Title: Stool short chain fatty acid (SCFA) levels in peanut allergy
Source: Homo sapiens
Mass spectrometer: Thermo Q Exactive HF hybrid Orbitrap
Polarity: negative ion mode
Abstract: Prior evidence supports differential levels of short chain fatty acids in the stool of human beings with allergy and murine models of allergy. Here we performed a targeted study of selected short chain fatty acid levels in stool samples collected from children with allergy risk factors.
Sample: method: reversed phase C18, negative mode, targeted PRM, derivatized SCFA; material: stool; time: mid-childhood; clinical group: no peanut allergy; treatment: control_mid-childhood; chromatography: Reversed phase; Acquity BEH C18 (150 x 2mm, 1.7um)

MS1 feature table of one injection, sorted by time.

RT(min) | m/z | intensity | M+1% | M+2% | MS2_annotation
8.09 | 226.1042 | 9.7e5 | 11 | 7 |
8.09 | 321.9978 | 3.1e5 | 12 | 72 |
8.09 | 323.0840 | 1.3e5 | 17 | - |
8.09 | 360.0011 | 4.5e4 | - | - |
8.09 | 313.1234 | 2.8e4 | - | - |
8.09 | 332.0267 | 7.8e4 | - | - |
8.09 | 329.0279 | 4.4e4 | - | - |
8.09 | 334.0251 | 3.7e4 | - | - |
8.10 | 224.1009 | 4.3e5 | - | - |
8.10 | 209.1118 | 4.4e4 | - | - |
8.10 | 400.0141 | 3.3e4 | - | - |
8.10 | 260.0775 | 3.0e4 | - | - |
8.10 | 448.2031 | 8.2e4 | 19 | - |
8.11 | 222.0883 | 4.5e6 | 12 | - | C10H12N3O3-
8.11 | 258.0650 | 2.1e5 | 15 | 41 |
8.11 | 268.0938 | 4.9e4 | - | - |
8.11 | 290.0759 | 2.8e4 | - | - |
8.12 | 223.0854 | 5.1e4 | - | - |
8.12 | 215.0093 | 3.1e4 | - | - |
8.12 | 336.0813 | 2.4e5 | - | - |
8.12 | 285.0840 | 5.7e4 | - | - |
8.13 | 352.8536 | 3.6e4 | - | - |
8.14 | 170.9433 | 4.5e4 | - | - |
8.15 | 349.9374 | 3.0e4 | - | - |
8.15 | 271.9211 | 2.7e4 | - | - |
8.16 | 368.0533 | 3.5e4 | - | - |
8.16 | 229.1317 | 2.2e5 | - | - |
8.17 | 254.0603 | 3.3e5 | 12 | 6 |
8.17 | 341.1049 | 4.3e4 | - | - |
8.18 | 360.0010 | 4.4e4 | - | - |
8.18 | 290.0373 | 3.5e4 | - | - |
8.18 | 315.1390 | 6.6e4 | - | - |
8.19 | 224.2123 | 4.9e4 | - | - |
8.19 | 340.0973 | 4.2e4 | - | - |
8.19 | 339.0999 | 3.8e6 | 12 | - |
8.19 | 438.0171 | 2.5e5 | 16 | - |
8.19 | 323.0747 | 7.6e4 | - | - |
8.19 | 355.1702 | 4.6e4 | - | - |
8.20 | 225.1067 | 9.3e7 | 10 | - |
8.20 | 261.0838 | 4.8e6 | 10 | 35 |
8.20 | 271.1127 | 1.3e6 | 11 | - |
8.20 | 451.2218 | 1.1e6 | 18 | 3 |
8.20 | 288.1029 | 9.5e5 | 12 | - |
8.20 | 226.1042 | 8.9e5 | 9 | 7 |
8.20 | 293.0947 | 3.7e5 | 14 | - |
8.20 | 370.0295 | 2.7e5 | 11 | - |
8.20 | 487.1985 | 2.1e5 | 23 | 32 |
8.20 | 323.0840 | 1.4e5 | 16 | - |
8.20 | 323.0057 | 1.2e5 | - | - |
8.20 | 343.0429 | 1.0e5 | - | - |
8.20 | 325.0035 | 8.0e4 | - | - |
8.20 | 332.0267 | 6.7e4 | - | - |
8.20 | 262.0811 | 5.1e4 | - | - |
8.20 | 333.0347 | 4.6e4 | - | - |
8.20 | 334.0250 | 4.2e4 | - | - |
8.20 | 257.9135 | 3.8e4 | - | - |
8.20 | 182.1006 | 3.7e4 | - | - |
8.20 | 395.0197 | 3.1e4 | - | - |
8.21 | 448.2030 | 5.2e5 | 22 | - |
8.21 | 224.1007 | 2.7e5 | - | - |
8.21 | 327.0324 | 9.6e4 | 25 | 49 |
8.21 | 209.1118 | 4.1e4 | - | - |
8.21 | 268.0938 | 3.3e5 | 13 | - |
8.21 | 307.1411 | 5.5e4 | - | - |
8.21 | 446.9059 | 4.7e4 | - | - |
8.21 | 224.2148 | 4.5e4 | - | - |
8.21 | 152.0455 | 4.0e4 | - | - |
8.21 | 340.0241 | 3.1e4 | - | - |
8.22 | 320.0652 | 4.8e4 | - | - |
8.22 | 319.9868 | 4.6e4 | - | - |
8.23 | 222.0882 | 3.0e7 | 11 | 1 | C10H12N3O3-
8.23 | 258.0650 | 1.5e6 | 10 | 33 | C10H13ClN3O3-
8.23 | 223.0853 | 3.3e5 | 10 | - |
8.23 | 367.0106 | 1.0e5 | - | - |
8.23 | 206.9722 | 8.2e4 | - | - |
8.23 | 403.1006 | 6.5e4 | - | - |
8.23 | 321.9846 | 3.0e4 | - | - |
8.23 | 285.0840 | 3.2e5 | 11 | - |
8.23 | 445.1842 | 1.3e5 | 18 | - |
8.23 | 484.1796 | 1.1e5 | 35 | 28 |
8.23 | 481.1608 | 3.9e4 | - | - |
8.24 | 320.9767 | 8.2e4 | - | - |
8.24 | 170.9434 | 7.3e4 | - | - |
8.25 | 336.0813 | 1.4e6 | 14 | - | C12H13F3N3O5-
8.25 | 290.0758 | 1.3e5 | 13 | - |
8.25 | 434.9982 | 8.4e4 | - | - |
8.25 | 324.0135 | 3.8e4 | - | - |
8.25 | 240.9285 | 2.7e4 | - | - |
8.25 | 318.9789 | 1.2e5 | - | - |
8.25 | 458.1431 | 3.7e4 | - | - |
8.27 | 215.0093 | 3.2e4 | - | - |
8.32 | 170.9434 | 5.2e4 | - | - |
8.33 | 325.0942 | 2.7e5 | 19 | - |
8.33 | 255.0695 | 5.8e4 | - | - |
8.33 | 393.0818 | 2.7e4 | 27 | - |
8.35 | 307.1412 | 5.7e4 | 15 | - |
8.41 | 316.1977 | 1.1e5 | 15 | - |
8.41 | 430.1906 | 2.7e4 | 22 | - |
8.47 | 198.9358 | 6.5e4 | - | - |
8.48 | 343.1585 | 4.4e4 | 20 | 9 |
8.53 | 307.1412 | 1.2e5 | 16 | - |
8.54 | 421.1344 | 3.1e4 | 21 | - |
8.61 | 352.8537 | 3.3e4 | - | - |
8.61 | 379.2339 | 3.0e4 | 21 | - |
8.65 | 222.0517 | 1.0e5 | 11 | - |
8.67 | 456.1276 | 2.8e4 | 20 | - |
8.68 | 387.1061 | 4.9e4 | 19 | - |
8.68 | 310.1601 | 9.6e4 | 17 | - |
8.74 | 211.0971 | 5.1e4 | - | - |
8.76 | 197.9626 | 1.0e5 | - | - |
8.79 | 349.9375 | 3.0e4 | - | - |
8.82 | 303.9136 | 1.8e5 | - | - |
8.83 | 351.1927 | 5.4e4 | 23 | - |
8.84 | 263.8776 | 1.3e5 | 8 | 67 |
8.85 | 165.9782 | 6.2e4 | 7 | 9 |
8.86 | 215.0094 | 2.7e4 | - | - |
8.91 | 197.9225 | 2.8e4 | - | - |
8.94 | 322.1408 | 3.0e4 | 18 | - |
8.96 | 401.1215 | 3.3e5 | 19 | 2 |
8.96 | 464.1170 | 3.2e4 | 18 | - |
8.97 | 437.0982 | 3.8e4 | 20 | 34 |
8.99 | 215.1284 | 1.2e5 | 13 | - |
9.03 | 341.1255 | 4.7e4 | 21 | - |
9.04 | 170.9434 | 5.1e4 | - | - |
9.04 | 261.8509 | 2.7e4 | - | - |
9.05 | 268.0762 | 3.5e4 | 13 | - |
9.05 | 341.1427 | 3.2e4 | - | - |
9.11 | 262.9117 | 2.7e4 | - | - |
9.12 | 192.9282 | 1.4e5 | - | - |
9.14 | 359.1536 | 6.0e4 | 16 | - |
9.14 | 245.1604 | 6.1e5 | 12 | 1 |
9.15 | 244.1541 | 7.3e4 | - | - |
9.15 | 281.1373 | 3.0e4 | 11 | 31 |
9.15 | 171.9799 | 9.7e4 | 7 | 35 |
9.19 | 415.1373 | 3.0e4 | 21 | - |
9.20 | 321.1568 | 7.2e4 | 17 | - |
9.20 | 350.0970 | 3.7e5 | 15 | 1 |
9.20 | 183.0040 | 1.1e5 | 8 | - |
9.20 | 282.1095 | 3.8e4 | 12 | - |
9.21 | 236.1038 | 4.8e6 | 12 | 1 |
9.21 | 272.0808 | 2.4e5 | 11 | 33 |
9.21 | 299.0997 | 1.3e5 | 14 | - |
9.21 | 332.9948 | 7.1e4 | 11 | 75 |
9.21 | 237.1010 | 5.0e4 | 11 | - |
9.25 | 198.9357 | 6.9e4 | - | - |
9.25 | 307.0506 | 4.6e4 | - | - |
9.25 | 215.0094 | 2.7e4 | - | - |
9.26 | 363.0965 | 1.4e5 | 11 | - |
9.26 | 343.1373 | 1.1e5 | 17 | - |
9.26 | 347.0857 | 8.3e4 | - | - |
9.26 | 170.9434 | 6.5e4 | - | - |
9.26 | 314.1515 | 6.2e4 | - | - |
9.26 | 380.0542 | 4.0e4 | - | - |
9.26 | 415.0734 | 3.4e4 | - | - |
9.27 | 359.1535 | 4.1e6 | 13 | 2 |
9.27 | 246.1580 | 1.0e6 | 11 | 8 |
9.27 | 342.0511 | 3.0e5 | 11 | 72 |
9.27 | 458.0706 | 3.0e5 | 19 | - |
9.27 | 335.1923 | 7.2e4 | - | - |
9.27 | 375.2236 | 5.2e4 | - | - |
9.27 | 349.0812 | 4.9e4 | - | - |
9.27 | 333.1767 | 3.2e4 | - | - |
9.27 | 245.1601 | 9.5e7 | 11 | 1 |
9.27 | 281.1372 | 5.7e6 | 13 | 32 |
9.27 | 308.1562 | 1.3e6 | 11 | 3 |
9.27 | 390.0832 | 2.9e5 | 12 | - |
9.27 | 343.0592 | 1.1e5 | 20 | 88 |
9.27 | 343.0427 | 3.4e4 | - | - |
9.27 | 354.0783 | 3.1e4 | - | - |
9.28 | 244.1543 | 1.3e7 | - | - |
9.28 | 291.1661 | 1.5e6 | 13 | - |
9.28 | 491.3284 | 1.3e6 | 24 | - |
9.28 | 280.1309 | 7.7e5 | - | - |
9.28 | 313.1480 | 4.6e5 | - | - |
9.28 | 282.1280 | 2.1e5 | - | - |
9.28 | 242.1766 | 9.9e4 | 20 | - |
9.28 | 343.1280 | 7.6e4 | - | - |
9.28 | 341.0448 | 6.4e4 | - | - |
9.28 | 353.0879 | 4.8e4 | - | - |
9.28 | 229.1652 | 4.7e4 | - | - |
9.29 | 243.1482 | 1.7e6 | - | - |
9.29 | 490.3221 | 3.5e5 | - | - |
9.29 | 290.1598 | 1.8e5 | - | - |
9.29 | 307.1499 | 1.6e5 | - | - |
9.29 | 489.3160 | 9.9e4 | - | - |
9.29 | 352.0802 | 7.1e4 | - | - |
9.29 | 206.9722 | 7.1e4 | - | - |
9.29 | 282.1342 | 5.9e4 | - | - |
9.29 | 457.0644 | 4.8e4 | - | - |
9.29 | 346.0464 | 4.3e4 | - | - |
9.29 | 389.0769 | 4.1e4 | - | - |
9.30 | 358.1473 | 5.3e5 | - | - |
9.30 | 279.1246 | 1.2e5 | - | - |
9.30 | 357.1411 | 7.8e4 | - | - |
9.30 | 312.1418 | 7.3e4 | - | - |
9.30 | 360.1508 | 3.7e4 | - | - |
9.30 | 246.0963 | 3.4e4 | - | - |
9.30 | 289.1536 | 2.8e4 | - | - |
9.31 | 242.1419 | 2.3e5 | - | - |
9.31 | 184.9152 | 1.1e5 | - | - |
9.31 | 241.1355 | 2.7e4 | - | - |
9.32 | 170.9433 | 4.3e4 | - | - |
9.33 | 245.2292 | 3.4e4 | - | - |
9.34 | 236.1038 | 4.7e6 | 12 | 1 |
9.34 | 350.0969 | 3.0e5 | 15 | - |
9.34 | 299.0996 | 1.1e5 | - | - |
9.34 | 274.0779 | 7.1e4 | 13 | - |
9.34 | 282.1095 | 5.6e4 | - | - |
9.34 | 237.1009 | 5.1e4 | - | - |
9.35 | 272.0808 | 2.2e5 | - | - |
9.35 | 332.9948 | 6.4e4 | - | - |
9.35 | 304.0915 | 3.5e4 | - | - |
9.35 | 334.9925 | 4.0e4 | - | - |
9.37 | 194.9237 | 6.2e4 | - | - |
9.37 | 225.1493 | 3.0e4 | - | - |
9.38 | 170.9434 | 4.6e4 | - | - |
9.38 | 409.0903 | 3.8e4 | 21 | - |
9.39 | 192.9282 | 1.5e5 | - | - |
9.41 | 321.1568 | 5.8e4 | 16 | - |
9.42 | 399.0671 | 3.6e4 | 20 | - |
9.43 | 331.0797 | 5.5e5 | 14 | 1 |
9.43 | 377.0852 | 5.7e4 | 17 | - |
9.43 | 367.0563 | 5.6e4 | 16 | 38 |
9.43 | 445.0726 | 9.9e4 | 15 | - |
9.43 | 394.0752 | 6.2e4 | 14 | - |
9.43 | 357.1742 | 5.5e4 | 22 | 5 |
9.44 | 303.9135 | 1.7e5 | - | - |
9.44 | 349.9375 | 2.8e4 | - | - |
9.44 | 262.9116 | 2.8e4 | - | - |
9.44 | 197.9225 | 2.8e4 | - | - |
9.47 | 427.1007 | 2.3e5 | 20 | 3 |
9.49 | 415.1373 | 9.9e4 | 19 | - |
9.50 | 170.9433 | 4.4e4 | - | - |
9.52 | 338.0114 | 2.0e5 | - | - |
9.52 | 385.0486 | 5.1e4 | - | - |
9.52 | 343.0434 | 5.0e4 | - | - |
9.52 | 338.0248 | 2.8e4 | - | - |
9.53 | 297.1282 | 1.1e5 | - | - |
9.53 | 276.0965 | 6.6e4 | - | - |
9.53 | 340.0086 | 5.1e4 | - | - |
9.53 | 348.0404 | 4.1e4 | - | - |
9.54 | 329.1546 | 7.2e4 | - | - |
9.54 | 223.1276 | 5.3e4 | - | - |
9.54 | 347.0501 | 4.9e4 | - | - |
9.54 | 374.0165 | 4.2e4 | - | - |
9.54 | 331.0193 | 2.9e4 | - | - |
9.54 | 239.1225 | 1.0e8 | 11 | - |
9.54 | 275.0996 | 5.5e6 | 12 | 33 |
9.54 | 353.1157 | 3.5e6 | 15 | 1 |
9.54 | 479.2530 | 1.8e6 | 24 | 3 |
9.54 | 285.1283 | 1.6e6 | 13 | - |
9.54 | 302.1184 | 1.2e6 | 15 | - |
9.54 | 240.1199 | 9.8e5 | 9 | 9 |
9.54 | 307.1102 | 5.0e5 | 14 | - |
9.54 | 384.0454 | 3.2e5 | - | - |
9.54 | 337.0215 | 1.7e5 | - | - |
9.54 | 357.0586 | 1.6e5 | - | - |
9.54 | 341.0478 | 1.2e5 | - | - |
9.54 | 339.0191 | 1.1e5 | - | - |
9.54 | 337.0998 | 1.1e5 | - | - |
9.54 | 269.0855 | 1.0e5 | 24 | - |
9.54 | 206.9722 | 7.8e4 | - | - |
9.54 | 337.0904 | 6.8e4 | - | - |
9.54 | 346.0422 | 5.6e4 | - | - |
9.54 | 369.1858 | 5.0e4 | - | - |
9.54 | 354.1130 | 3.9e4 | - | - |
9.54 | 375.0979 | 3.5e4 | - | - |
9.54 | 327.1389 | 3.2e4 | - | - |
9.54 | 196.1165 | 2.8e4 | - | - |
9.54 | 355.1584 | 2.6e4 | - | - |
9.55 | 238.1167 | 5.1e5 | - | - |
9.55 | 452.0328 | 3.1e5 | 13 | - |
9.55 | 336.0135 | 3.0e5 | 10 | - |
9.55 | 414.0298 | 3.6e4 | - | - |
9.55 | 210.8834 | 3.5e4 | - | - |
9.55 | 208.9330 | 3.3e4 | - | - |
9.55 | 341.0167 | 3.1e4 | - | - |
9.55 | 409.0355 | 3.0e4 | - | - |
9.56 | 476.2341 | 1.0e5 | 35 | - |
9.57 | 236.1041 | 4.4e6 | 11 | 1 |
9.57 | 272.0807 | 2.1e5 | 20 | 34 |
9.57 | 282.1094 | 5.9e4 | - | - |
9.58 | 350.0969 | 2.1e5 | 18 | - |
9.58 | 226.9782 | 8.5e4 | - | - |
9.58 | 170.9433 | 4.9e4 | - | - |
9.58 | 198.9357 | 5.4e4 | - | - |
9.58 | 237.1011 | 5.3e4 | - | - |
9.59 | 299.0997 | 4.7e4 | - | - |
9.60 | 213.1036 | 4.5e4 | - | - |
9.60 | 311.1323 | 3.2e4 | - | - |
9.60 | 312.1361 | 2.8e4 | - | - |
9.60 | 256.0726 | 6.7e4 | 15 | - |
9.66 | 250.9266 | 6.1e4 | 7 | 54 |
9.67 | 170.9434 | 4.5e4 | - | - |
9.70 | 170.9434 | 4.6e4 | - | - |
9.71 | 318.0922 | 3.4e4 | 14 | - |
9.75 | 170.9434 | 4.6e4 | - | - |
9.77 | 197.9626 | 7.9e4 | - | - |
9.77 | 192.0408 | 3.3e4 | 11 | - |
9.78 | 170.9434 | 4.8e4 | - | - |
9.81 | 222.0517 | 4.0e4 | 13 | - |
9.84 | 194.9237 | 6.4e4 | - | - |
9.85 | 285.9736 | 4.1e4 | - | - |
9.85 | 171.9799 | 1.8e5 | 6 | 33 |
9.88 | 215.0094 | 2.7e4 | - | - |
9.89 | 170.9434 | 4.7e4 | - | - |
9.89 | 321.1203 | 4.0e4 | 12 | - |
9.89 | 275.1149 | 3.9e4 | 16 | - |
9.90 | 384.0814 | 2.9e5 | 17 | - |
9.90 | 333.0841 | 1.8e5 | 14 | - |
9.90 | 366.9789 | 9.2e4 | 10 | 72 |
9.90 | 338.0759 | 8.6e4 | 19 | - |
9.90 | 271.0859 | 3.9e4 | 16 | - |
9.90 | 367.9875 | 2.9e4 | 18 | 61 |
9.90 | 270.0884 | 4.6e6 | 15 | 1 |
9.90 | 306.0651 | 2.5e5 | 14 | 31 |
9.91 | 327.1635 | 6.5e4 | 22 | - |
9.96 | 170.9434 | 4.5e4 | - | - |
10.00 | 229.1442 | 8.7e4 | 14 | - |
10.07 | 170.9434 | 4.8e4 | - | - |
10.07 | 188.9508 | 3.1e4 | 12 | 70 |
10.09 | 170.9433 | 4.2e4 | - | - |
10.09 | 484.2202 | 7.4e4 | 26 | - |
10.09 | 438.2147 | 4.4e4 | 26 | - |
10.11 | 443.0957 | 3.8e4 | 19 | - |
10.12 | 305.1183 | 4.1e4 | 27 | - |
10.12 | 340.8236 | 3.3e4 | - | - |
10.12 | 351.1238 | 3.2e4 | 19 | - |
10.12 | 210.0515 | 1.3e5 | 9 | - |
10.12 | 278.0393 | 9.4e4 | 9 | - |
10.12 | 164.0456 | 1.3e6 | 8 | - |
10.12 | 200.0226 | 1.2e5 | 9 | 34 |
10.13 | 170.9433 | 4.5e4 | - | - |
10.14 | 355.1585 | 4.1e4 | 21 | - |
10.15 | 264.0561 | 3.3e4 | 10 | - |
10.15 | 335.1726 | 4.2e4 | 19 | - |
10.16 | 379.0797 | 6.0e4 | 20 | - |
10.18 | 170.9434 | 4.4e4 | - | - |
10.18 | 325.1658 | 3.7e4 | 21 | - |
10.20 | 170.9434 | 4.1e4 | - | - |
10.23 | 206.0566 | 3.6e4 | 11 | - |
10.24 | 170.9434 | 4.2e4 | - | - |
10.27 | 338.1914 | 3.6e4 | 17 | - |
10.28 | 170.9434 | 4.2e4 | - | - |
10.29 | 335.1725 | 9.0e4 | 18 | - |
10.29 | 313.1480 | 8.1e4 | 15 | 6 |
10.30 | 216.9653 | 1.6e6 | 7 | 31 |
10.31 | 305.0819 | 5.1e4 | 19 | - |
10.36 | 375.1813 | 7.6e4 | 26 | - |
10.36 | 397.1632 | 7.3e4 | 25 | - |
10.36 | 329.1758 | 1.7e5 | 23 | - |
10.41 | 486.2359 | 1.4e5 | 25 | 4 |
10.42 | 440.2303 | 9.4e4 | 25 | - |
10.43 | 265.1479 | 1.5e5 | - | - |
10.48 | 334.1206 | 3.3e4 | 16 | - |
10.52 | 299.1487 | 4.4e4 | - | - |
10.52 | 365.1403 | 8.2e4 | - | - |
10.53 | 297.1529 | 9.1e5 | 18 | 1 |
10.57 | 325.1479 | 6.6e4 | 18 | 6 |
10.60 | 313.1479 | 3.6e5 | 17 | 5 |
10.60 | 381.1354 | 3.7e4 | 18 | - |
10.62 | 369.1567 | 3.3e4 | 26 | - |
10.63 | 250.1195 | 5.7e5 | 13 | - |
10.63 | 364.1127 | 3.5e4 | 16 | - |
10.63 | 286.0963 | 2.7e4 | 19 | 38 |
10.63 | 313.1154 | 2.9e4 | 15 | - |
10.63 | 351.1237 | 2.7e4 | 29 | - |
10.67 | 283.1009 | 1.3e5 | - | - |
10.68 | 398.0968 | 6.2e4 | 17 | - |
10.68 | 284.1040 | 8.2e5 | 16 | 1 |
10.68 | 166.0500 | 4.9e4 | 11 | - |
10.68 | 359.1500 | 3.4e4 | 26 | - |
10.69 | 313.1441 | 1.2e5 | 23 | - |
10.69 | 347.0996 | 6.2e4 | 15 | - |
10.69 | 320.0806 | 5.1e4 | 19 | 30 |
10.69 | 381.1316 | 3.4e4 | 20 | - |
10.70 | 261.1887 | 4.0e4 | 13 | - |
10.73 | 251.0923 | 3.1e4 | - | - |
10.73 | 170.9434 | 4.5e4 | - | - |
10.76 | 422.1836 | 2.7e4 | 21 | - |
10.77 | 364.1127 | 2.7e4 | 15 | - |
10.78 | 250.1195 | 5.0e5 | 12 | - |
10.78 | 286.0964 | 2.7e4 | 15 | 31 |
10.78 | 170.9434 | 4.5e4 | - | - |
10.79 | 341.1790 | 8.2e4 | 19 | 7 |
10.82 | 216.9653 | 1.2e5 | 7 | 31 |
10.82 | 199.0758 | 5.3e4 | 13 | - |
10.87 | 236.0673 | 7.6e4 | 10 | - |
10.88 | 193.0863 | 6.3e4 | 12 | - |
10.94 | 345.1707 | 5.2e4 | 21 | - |
10.94 | 391.1764 | 3.1e4 | 23 | - |
10.95 | 243.1599 | 1.2e5 | 14 | - |
